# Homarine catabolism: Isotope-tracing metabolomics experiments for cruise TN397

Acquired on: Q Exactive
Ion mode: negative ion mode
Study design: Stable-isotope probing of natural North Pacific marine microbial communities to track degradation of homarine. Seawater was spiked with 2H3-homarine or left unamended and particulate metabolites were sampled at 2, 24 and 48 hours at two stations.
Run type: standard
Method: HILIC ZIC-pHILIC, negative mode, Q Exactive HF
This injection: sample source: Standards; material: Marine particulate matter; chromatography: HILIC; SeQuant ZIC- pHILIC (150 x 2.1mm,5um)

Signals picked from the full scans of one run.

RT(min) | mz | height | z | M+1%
0.08 | 71.0127 | 5.8e5 | - | -
0.08 | 140.0457 | 5.0e5 | - | -
0.08 | 99.9247 | 5.0e5 | - | -
0.08 | 112.0030 | 3.7e5 | - | -
0.08 | 128.0344 | 3.1e5 | - | -
0.08 | 126.0300 | 2.8e5 | - | -
0.08 | 88.0030 | 2.4e5 | - | -
0.08 | 154.0614 | 2.4e5 | - | -
0.08 | 115.9197 | 2.0e5 | - | -
0.08 | 112.0143 | 1.4e5 | - | -
0.08 | 111.0441 | 7.7e4 | - | -
0.08 | 62.9843 | 6.9e4 | - | -
0.08 | 123.5958 | 6.3e4 | - | -
0.09 | 135.9442 | 5.2e5 | - | -
0.09 | 95.9791 | 3.9e5 | - | -
0.09 | 112.9982 | 3.8e5 | - | -
0.09 | 87.0189 | 3.7e5 | - | -
0.09 | 101.0234 | 3.1e5 | - | -
0.09 | 76.9689 | 3.0e5 | - | -
0.09 | 137.9397 | 2.3e5 | - | -
0.09 | 127.0391 | 6.8e4 | - | -
0.09 | 103.0139 | 6.6e4 | - | -
0.14 | 121.0509 | 4.2e5 | - | -
0.14 | 117.0181 | 4.1e5 | - | -
0.14 | 114.9353 | 2.8e5 | - | -
0.14 | 100.9846 | 1.5e5 | - | -
0.14 | 116.9335 | 1.5e5 | - | -
0.14 | 115.0027 | 1.4e5 | - | -
0.17 | 209.9488 | 1.2e5 | - | -
0.19 | 227.1050 | 6.9e4 | - | -
0.22 | 61.0084 | 6.9e4 | - | -
0.24 | 293.1765 | 5.6e4 | - | -
0.25 | 167.9312 | 7.6e4 | - | -
0.25 | 214.0811 | 6.0e4 | - | -
0.29 | 80.0243 | 7.0e4 | - | -
0.30 | 61.0174 | 3.6e5 | - | -
0.30 | 61.0359 | 1.0e5 | - | -
0.32 | 61.0269 | 9.7e4 | - | -
0.32 | 146.0464 | 7.2e4 | - | -
0.32 | 229.0846 | 4.7e4 | - | -
0.33 | 93.0196 | 9.3e4 | - | -
0.33 | 179.0570 | 8.0e4 | - | -
0.33 | 132.0388 | 6.7e4 | - | -
0.33 | 176.0936 | 6.3e4 | - | -
0.33 | 193.0728 | 6.2e4 | - | -
0.33 | 191.0571 | 5.9e4 | - | -
0.33 | 159.0306 | 5.7e4 | - | -
0.33 | 336.3279 | 4.6e4 | - | -
0.33 | 108.0323 | 4.5e4 | - | -
0.35 | 63.9914 | 4.8e4 | - | -
0.40 | 221.1548 | 5.8e4 | - | -
0.40 | 187.0814 | 4.3e4 | - | -
0.41 | 142.0402 | 1.1e5 | - | -
0.41 | 155.0355 | 1.1e5 | - | -
0.41 | 170.0466 | 6.5e4 | - | -
0.41 | 149.0542 | 5.1e4 | - | -
0.41 | 119.0479 | 4.9e4 | - | -
0.43 | 176.0573 | 6.6e4 | - | -
0.43 | 128.0093 | 5.7e4 | - | -
0.43 | 189.0891 | 5.2e4 | - | -
0.43 | 113.0234 | 4.1e4 | - | -
0.44 | 97.0033 | 5.6e4 | - | -
0.47 | 129.0549 | 4.9e4 | - | -
0.54 | 61.0090 | 5.7e4 | - | -
0.55 | 174.0780 | 1.3e5 | - | -
0.55 | 176.0460 | 5.1e4 | - | -
0.57 | 118.0401 | 5.0e5 | - | -
0.57 | 61.0174 | 3.0e5 | - | -
0.57 | 218.1048 | 6.8e4 | - | -
0.57 | 243.1002 | 6.4e4 | - | -
0.57 | 110.0713 | 5.5e4 | - | -
0.57 | 103.0291 | 4.8e4 | - | -
0.57 | 239.1132 | 4.2e4 | - | -
0.58 | 61.1149 | 2.3e5 | - | -
0.58 | 99.0553 | 4.7e4 | - | -
0.58 | 131.0606 | 4.4e4 | - | -
0.60 | 114.9352 | 1.3e5 | - | -
0.60 | 141.0007 | 7.0e4 | - | -
0.60 | 61.0104 | 6.7e4 | - | -
0.61 | 61.0270 | 9.7e4 | - | -
0.61 | 80.0107 | 6.9e4 | - | -
0.61 | 170.0467 | 5.3e4 | - | -
0.64 | 213.0734 | 6.3e4 | - | -
0.66 | 86.0236 | 5.6e5 | - | -
0.67 | 222.9699 | 4.4e4 | - | -
0.69 | 96.9590 | 3.8e5 | - | -
0.69 | 171.1384 | 4.2e4 | - | -
0.71 | 66.0166 | 5.9e4 | - | -
0.72 | 116.0343 | 6.3e4 | - | -
0.72 | 132.0387 | 4.8e4 | - | -
0.75 | 119.0435 | 7.1e4 | - | -
0.75 | 164.0571 | 6.8e4 | - | -
0.75 | 154.0614 | 5.9e4 | - | -
0.75 | 119.0480 | 5.3e4 | - | -
0.75 | 151.0699 | 4.6e4 | - | -
0.75 | 99.0553 | 4.6e4 | - | -
0.77 | 108.0557 | 3.0e5 | - | -
0.77 | 123.0303 | 7.2e4 | - | -
0.77 | 230.1048 | 6.4e4 | - | -
0.77 | 178.0729 | 5.0e4 | - | -
